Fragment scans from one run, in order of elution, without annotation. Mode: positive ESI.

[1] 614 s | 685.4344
685.4330 100

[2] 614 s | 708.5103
383.1391 3
439.2023 16
440.2040 3
495.2629 96
496.2654 27
497.2694 6
551.3261 100
552.3295 28
553.3334 6
607.3890 83
608.3922 33
609.3972 7
610.3997 1
663.4518 51
664.4537 22
665.4559 6
708.5026 1

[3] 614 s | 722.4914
439.2000 9
440.2060 3
495.1854 1
495.2642 46
496.2684 14
497.2686 3
551.3256 49
552.3276 17
553.3358 3
607.3881 32
608.3930 14
609.3911 4
663.4531 15
664.4549 8
665.4595 2
685.4337 100
686.4350 5
703.4330 2

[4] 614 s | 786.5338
122.0988 7
123.0920 30
124.0880 100
125.0836 12
126.0838 3
127.0875 3
277.2179 5
439.2029 4
491.3849 3
495.2657 28
496.2755 7
497.2808 3
551.3257 30
552.3307 7
607.3945 23
608.4011 9
663.4547 11
664.4510 8

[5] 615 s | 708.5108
383.1404 2
439.2018 20
440.2054 5
495.2643 100
496.2668 30
497.2683 4
551.3265 99
552.3293 37
553.3321 7
607.3885 79
608.3927 34
609.3976 6
663.4525 45
664.4556 20
665.4603 5

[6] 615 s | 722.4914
439.2025 5
440.2083 2
495.2667 25
496.2683 7
497.2746 1
551.3288 24
552.3306 9
553.3362 2
607.3920 17
608.3958 7
609.4027 2
663.4521 8
664.4509 5
685.4354 100
686.4409 4

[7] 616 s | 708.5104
383.1363 2
439.2032 20
440.2085 5
495.2656 99
496.2687 32
497.2734 5
551.3279 100
552.3307 34
553.3333 7
607.3896 73
608.3937 30
609.3962 7
663.4509 47
664.4557 20
665.4608 5
708.5019 1

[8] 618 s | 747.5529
207.0992 14
337.2287 6
431.2881 11
433.3071 100
434.3091 29
435.3141 8
492.3224 13
493.3180 7
505.3192 13
506.3293 7
599.3978 7
615.4053 16
617.3557 10
617.4179 85
618.4184 33
619.4235 10
745.5472 7
747.5548 29

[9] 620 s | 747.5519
207.0983 15
329.1744 4
335.2180 5
431.2863 8
433.3069 100
434.3108 27
435.3195 10
453.3289 4
467.3557 4
492.3120 4
505.3303 4
615.4037 14
616.4052 12
617.4172 71
618.4211 28
619.4232 8
745.5393 6
747.5519 18

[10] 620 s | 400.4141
133.9759 5
173.0791 5
190.1771 4
199.2231 4
217.0863 5
258.2897 4
282.3138 100
283.3217 27
284.3322 23
285.3348 6
296.3291 6
300.3247 18
344.3505 38
345.3512 7
346.3547 4
356.4002 4

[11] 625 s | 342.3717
170.1908 8
172.0329 7
212.2299 5
216.2322 9
226.2422 5
254.2833 100
255.2887 16
256.2975 21
272.2504 7
272.2946 46
273.2959 11
282.3130 28
283.3218 11
300.3299 6
310.3407 7
340.2388 6
340.3904 93
342.3677 9

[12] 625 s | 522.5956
239.2400 4
268.2962 4
270.3125 5
272.2927 5
282.3095 3
284.3300 3
296.3362 5
300.3311 3
312.3606 3
328.3576 13
352.3186 3
352.3513 5
353.3624 7
356.3862 5
370.3660 9
520.5389 3
520.5816 6
522.5944 100

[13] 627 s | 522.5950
225.0426 2
227.1308 2
239.2366 5
256.3028 3
268.2974 4
269.3008 5
270.3130 8
282.3117 4
296.3317 3
298.3110 3
328.3568 18
329.3619 2
352.3599 9
356.3878 3
357.3890 2
370.3629 8
520.5823 5
522.5936 100

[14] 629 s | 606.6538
125.1300 3
254.2871 2
267.2679 8
282.2829 4
282.3215 4
284.3275 2
295.2964 2
296.3344 6
323.3307 8
324.3295 6
328.3503 4
352.3954 3
356.3887 5
370.3586 2
590.6548 7
604.6317 5
604.6846 7
606.6576 100

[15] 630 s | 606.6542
267.2669 8
268.2774 6
273.0997 3
282.3099 4
283.3152 3
296.3318 8
300.3334 3
323.1923 3
323.3250 15
328.3596 7
340.3460 3
341.4006 4
356.3856 4
590.6388 4
591.6505 4
604.4099 3
604.6745 6
606.6529 100

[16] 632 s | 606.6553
97.1029 2
267.2739 8
268.2658 3
282.2701 2
296.3340 7
298.3435 2
300.3296 3
323.3323 2
326.3713 3
328.3574 6
329.3605 3
352.3938 4
356.3907 4
370.4070 3
583.3944 2
590.6364 3
604.6611 5
606.6566 100

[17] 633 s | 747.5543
337.2345 8
367.1848 5
389.2505 8
433.3052 100
434.3083 41
435.3143 12
449.2613 8
451.2715 5
492.3216 54
493.3236 16
505.3266 30
506.3319 16
519.3441 8
524.3087 6
575.3933 5
617.4246 8
729.5426 7
747.5536 28

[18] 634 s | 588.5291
125.0970 6
284.3331 9
302.2146 5
324.3542 5
329.1709 5
340.3914 9
352.3833 6
521.4623 4
588.5314 100

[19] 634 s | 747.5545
307.1658 7
337.2366 7
367.1908 7
378.3239 6
433.3076 100
434.3094 24
449.2665 7
451.2831 6
492.3214 32
493.3220 11
505.3290 20
506.3335 7
524.3145 5
525.3198 5
576.4111 6
617.4203 16
618.4183 5
747.5547 23

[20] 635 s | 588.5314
205.1031 4
284.3293 13
340.3828 7
340.9722 4
341.3970 4
367.1625 4
373.1362 4
585.5328 4
586.6462 4
588.5280 100

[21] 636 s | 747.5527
207.1001 4
307.1666 5
378.3269 3
389.2383 3
433.3068 100
434.3099 28
435.3130 4
449.2962 3
492.3198 10
493.3220 3
505.3309 10
506.3342 3
599.3962 3
617.4191 52
618.4230 23
619.4205 5
729.5460 3
747.5530 23

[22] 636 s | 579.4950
268.2663 2
268.2983 2
270.3194 3
282.2785 3
282.3073 4
295.3005 5
296.3159 2
300.3285 17
301.3254 3
310.3418 4
324.2864 2
324.3611 3
352.3894 5
562.6434 2
576.6355 5
576.6891 2
577.6373 4
579.4938 100

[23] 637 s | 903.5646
460.2222 16
461.2284 9
492.2492 17
493.2607 10
505.2193 13
519.2424 37
520.2475 100
521.2468 32
548.2706 17
575.2697 14
593.2754 14
606.2841 68
607.2845 34
635.2837 13
885.5596 16
886.5612 22
887.5614 11
903.5653 78

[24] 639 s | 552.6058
267.2684 19
268.2649 7
268.3045 5
270.3085 4
284.3004 5
284.3292 5
296.3318 59
297.3384 7
300.3359 5
301.3237 10
310.3522 5
338.3741 6
356.3875 32
357.3949 8
534.5929 11
535.6005 11
550.6260 87
552.6049 100

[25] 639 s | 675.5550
130.9928 2
150.0213 1
184.0705 1
191.1078 1
193.0878 3
256.3041 2
338.3682 2
340.4041 2
593.6931 2
675.5522 100

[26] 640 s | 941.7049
247.1290 15
317.2065 14
335.2203 23
461.3576 13
541.3832 15
629.4704 16
684.4983 13
685.4944 12
701.4977 33
765.5254 67
766.5367 26
835.6055 49
836.6085 28
853.6198 100
854.6170 59
855.6116 20
923.7034 13
941.7010 18

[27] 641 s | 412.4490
254.2822 6
255.2816 2
258.2859 2
282.3177 2
284.3273 4
285.3378 2
300.3261 5
310.3449 2
338.3760 10
339.3817 4
340.3535 3
340.3832 2
356.3869 100
357.3891 19
392.4200 2
393.4229 2
410.4363 23
412.4491 4

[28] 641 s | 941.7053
317.2059 25
335.2166 25
461.3617 18
541.3845 22
629.4716 20
683.4861 23
701.5001 26
702.4930 16
713.4918 17
740.5912 22
765.5247 73
766.5370 28
835.6143 40
836.6055 27
853.6208 100
854.6184 62
855.6270 18
941.7053 19

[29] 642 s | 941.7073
335.2202 54
461.3593 55
505.3480 36
549.3741 37
600.3995 33
629.4789 48
701.4940 77
702.4956 35
724.5246 38
740.5966 33
741.5349 57
742.5223 40
765.5243 45
835.6108 40
836.6075 38
853.6176 100
854.6188 99
941.7079 49

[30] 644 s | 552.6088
267.2658 14
268.2793 5
273.2939 5
284.3333 8
296.2903 9
296.3281 50
297.3354 11
300.3255 10
301.3260 7
338.3846 8
339.3760 5
340.3901 5
356.3873 25
357.3912 9
534.5950 11
535.6061 8
550.6232 100
552.6038 65

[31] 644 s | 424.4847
172.2147 4
198.2268 2
254.2830 12
255.2970 3
257.3065 2
260.2463 2
272.2963 11
280.2939 3
282.3223 4
284.3224 3
300.3238 13
301.3288 4
302.3355 3
338.3730 3
341.4008 3
352.1349 3
422.4676 7
424.4850 100

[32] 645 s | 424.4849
153.0766 2
172.1958 4
219.1322 2
254.2831 10
256.2924 3
272.2927 10
282.3273 3
284.3347 3
285.3448 2
297.3252 2
298.3094 2
300.3217 20
301.3300 5
312.3548 2
424.4853 100

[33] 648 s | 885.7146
95.0906 38
253.0683 48
335.2185 61
419.3047 29
449.2791 82
513.3878 43
551.5214 31
575.2613 40
592.2372 46
612.4830 38
745.5939 32
797.6416 100
798.6291 69
799.6240 43
867.6974 89
868.7401 29
869.5701 32
885.7056 64

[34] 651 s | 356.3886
118.1047 3
151.1467 3
169.0233 4
187.0377 4
268.2805 6
269.1116 4
300.3347 9
310.2881 3
310.3499 15
311.3526 6
354.4084 100

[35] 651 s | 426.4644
102.0966 4
156.1708 5
172.2105 6
181.0542 3
198.2167 4
200.2412 5
254.2836 17
256.3040 13
272.2940 18
282.3111 8
284.3378 6
300.3256 22
301.3273 6
312.3242 4
338.3815 6
378.4121 4
410.4319 6
424.4846 100

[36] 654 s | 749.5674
121.1042 7
207.0998 27
261.1082 9
279.1161 7
369.2068 8
433.3047 10
435.3225 100
436.3160 22
437.3358 14
492.2918 9
619.4265 97
620.4366 31
621.4434 24
636.4286 8
746.5782 10
746.8306 9
747.5729 28
749.5580 27

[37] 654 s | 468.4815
95.0855 7
198.2263 7
267.2669 13
272.2962 50
273.2982 11
282.3145 10
283.2562 11
296.2914 100
297.2979 13
300.3228 19
310.3466 12
314.3034 40
338.3762 22
339.3821 9
340.3878 12
356.3850 17
380.3809 8
466.5312 92

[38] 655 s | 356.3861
184.2064 1
268.2956 2
282.3142 13
283.3165 2
284.3213 1
300.3243 100
301.2697 1
301.3268 20
302.3323 2
310.3455 5
311.3459 2
354.4084 25
356.3814 2

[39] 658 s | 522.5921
97.1039 2
239.2424 2
240.2406 2
267.2567 2
268.3031 4
270.3113 7
271.3211 2
272.2933 2
284.3330 3
296.3300 4
323.3329 3
328.3652 5
336.3712 2
356.3760 2
506.5552 2
520.5309 2
520.5883 3
522.5968 100

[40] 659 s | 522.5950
193.0428 2
267.2686 3
268.2947 6
270.2737 2
270.3194 6
271.3205 2
282.3193 2
284.3262 2
296.2864 2
296.3262 5
300.3249 3
328.3483 3
338.3690 2
356.3844 5
506.5555 3
519.4081 2
520.5811 6
522.5932 100

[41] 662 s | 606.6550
267.2675 4
284.3301 4
296.3300 8
323.3342 8
324.3248 2
328.3600 3
352.3876 11
354.3707 4
354.4046 2
356.3947 2
357.3993 5
371.3680 3
565.4388 3
590.6610 5
603.3938 2
603.5425 2
604.6387 7
606.6559 100

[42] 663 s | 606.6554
267.2679 8
272.2860 2
284.3264 3
296.3289 4
323.3300 4
324.3299 4
328.3496 7
336.3618 3
338.3825 3
340.3953 3
352.3979 6
354.3799 4
356.3810 7
590.6558 3
604.4189 2
604.6249 4
604.6736 3
606.6547 100

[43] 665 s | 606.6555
268.2974 2
282.3203 5
284.3297 6
296.3351 9
297.3274 4
300.3170 4
312.3525 3
323.3234 9
328.3607 4
338.3836 3
340.3954 2
352.3910 13
353.3980 2
354.3718 4
356.3841 2
370.3980 3
604.6627 3
606.6525 100

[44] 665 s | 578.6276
193.0810 23
239.2434 41
254.2771 28
267.2704 54
268.2745 23
270.3188 37
282.3117 24
283.3203 35
296.3312 77
300.3270 100
301.3293 29
312.3553 50
324.3641 34
326.3768 58
493.2754 30
539.2659 25
562.6281 30
576.6373 47

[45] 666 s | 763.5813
132.0905 10
147.1147 9
165.1628 10
175.1092 16
199.1505 11
247.1336 27
299.2684 17
317.2823 19
335.2172 32
411.3549 15
423.3776 10
451.3121 14
451.3541 100
452.3582 26
523.3688 12
675.4874 43
676.5108 19
763.5739 11

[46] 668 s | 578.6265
112.1146 11
256.2724 12
258.2744 19
267.2680 22
270.3067 13
282.3141 18
284.3317 13
295.2952 16
296.3310 29
300.3262 100
301.3299 41
324.3510 21
352.3884 16
408.4544 13
426.4655 16
461.2607 12
562.6484 16
576.6249 36

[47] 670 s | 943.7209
265.1398 22
335.2243 18
377.2648 23
461.3570 64
600.4034 27
601.3942 30
617.4116 22
629.4692 19
683.4921 26
684.4969 29
701.4827 26
715.5036 21
837.6345 19
855.6377 100
856.6300 71
857.6371 29
925.7000 20
926.7141 27

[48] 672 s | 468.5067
112.1177 6
256.3011 5
267.2668 100
268.2686 11
272.2888 10
273.2984 5
296.2922 14
298.3135 15
300.3285 16
301.3332 6
314.3040 17
315.0601 5
338.3888 5
339.3842 5
340.3965 8
356.3816 5
429.2175 6
466.5336 77

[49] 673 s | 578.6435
239.2372 8
267.2632 17
270.3137 45
282.3120 11
296.2970 9
296.3226 14
300.3227 100
301.3305 12
324.3557 16
326.3687 11
328.3727 10
421.2248 9
450.4711 13
479.1118 9
562.6024 18
562.6381 12
576.6016 10
576.6500 23

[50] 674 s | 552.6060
125.1322 4
140.1457 4
239.1096 4
267.2698 9
268.2688 6
272.2815 7
282.3154 13
283.3133 6
284.3263 7
296.3273 78
297.3306 10
300.3229 10
324.3680 5
356.3871 44
357.3911 10
534.6132 5
550.6100 100
552.6044 74

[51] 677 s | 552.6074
159.8379 4
267.2692 37
272.2924 5
284.3337 5
296.3310 75
297.3334 16
298.3142 6
300.3252 19
324.3589 5
338.3788 10
339.3836 6
356.3856 26
357.3896 6
534.5723 7
535.5978 5
550.5266 4
550.6206 100
552.6033 76

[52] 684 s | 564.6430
256.2991 1
281.2946 2
282.2808 12
283.2827 3
284.2904 1
284.3267 2
299.3042 2
300.3081 1
309.3255 2
310.3093 11
311.3135 3
312.3615 2
327.3365 2
328.3551 3
340.3870 1
562.6248 1
564.6434 100

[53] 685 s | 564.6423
281.2934 4
282.2798 20
283.2803 2
284.3324 1
299.3044 4
300.3140 1
309.3247 3
310.3100 21
311.3113 3
312.3633 1
327.3365 3
328.3519 3
562.6254 1
564.6427 100

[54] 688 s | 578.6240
95.0891 6
239.2334 6
254.2837 6
256.2906 5
270.3187 13
282.3188 10
284.3369 9
296.3316 8
300.3314 21
301.3272 7
324.3567 15
326.3752 6
327.3809 5
338.3719 6
352.3928 9
540.3554 5
576.6487 10
578.6307 100

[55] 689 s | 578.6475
102.1307 23
239.2366 23
254.2820 22
270.3215 57
271.3268 17
282.3125 20
284.3372 20
295.3011 22
300.3299 72
301.3316 16
310.3060 17
323.3244 26
324.3639 23
326.3694 24
338.3814 28
352.3954 20
356.3896 23
576.6400 100

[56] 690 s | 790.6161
120.9879 5
124.0916 10
146.0210 4
184.0703 26
188.1562 4
225.1607 5
301.2172 4
420.2659 11
421.2691 4
699.4767 4
722.6262 100
723.6251 48
724.6197 10
725.6494 4

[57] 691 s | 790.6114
161.1437 4
164.0305 4
165.0885 4
184.0707 17
195.0020 6
205.0807 4
361.2614 5
393.3440 4
419.2958 4
420.2744 14
421.2703 13
531.4194 4
722.5482 5
722.6291 100
723.6339 53
724.6411 13
787.4597 4

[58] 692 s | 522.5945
123.0405 3
216.2239 2
239.2309 2
268.2924 9
270.2769 3
270.3145 2
271.3143 3
272.2903 2
276.1458 2
284.3300 3
296.3252 6
328.3425 3
340.3873 3
356.4003 4
370.4068 3
520.5380 3
520.5787 6
522.5930 100

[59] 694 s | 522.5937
95.0859 3
212.2302 3
267.2664 3
268.2953 3
269.3058 4
270.3091 7
282.3177 5
284.3280 3
296.3335 5
298.3128 4
307.2164 3
338.3799 3
356.3287 3
356.3800 5
370.4177 3
371.4036 4
520.5758 14
522.5912 100

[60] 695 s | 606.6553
107.0474 3
267.2670 7
268.2727 4
282.3092 4
283.3159 3
296.3360 2
298.3196 3
300.3241 4
323.3261 6
328.3549 5
350.3745 2
352.3251 3
352.4073 3
354.3681 3
370.3661 3
604.6811 3
604.7079 3
606.6545 100

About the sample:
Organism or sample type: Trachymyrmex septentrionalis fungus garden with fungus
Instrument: maXis
Strain: JKS1884
Material: fungus garden
Method: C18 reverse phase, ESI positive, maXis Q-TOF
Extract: dichloromethane-methanol 2:1
Dataset: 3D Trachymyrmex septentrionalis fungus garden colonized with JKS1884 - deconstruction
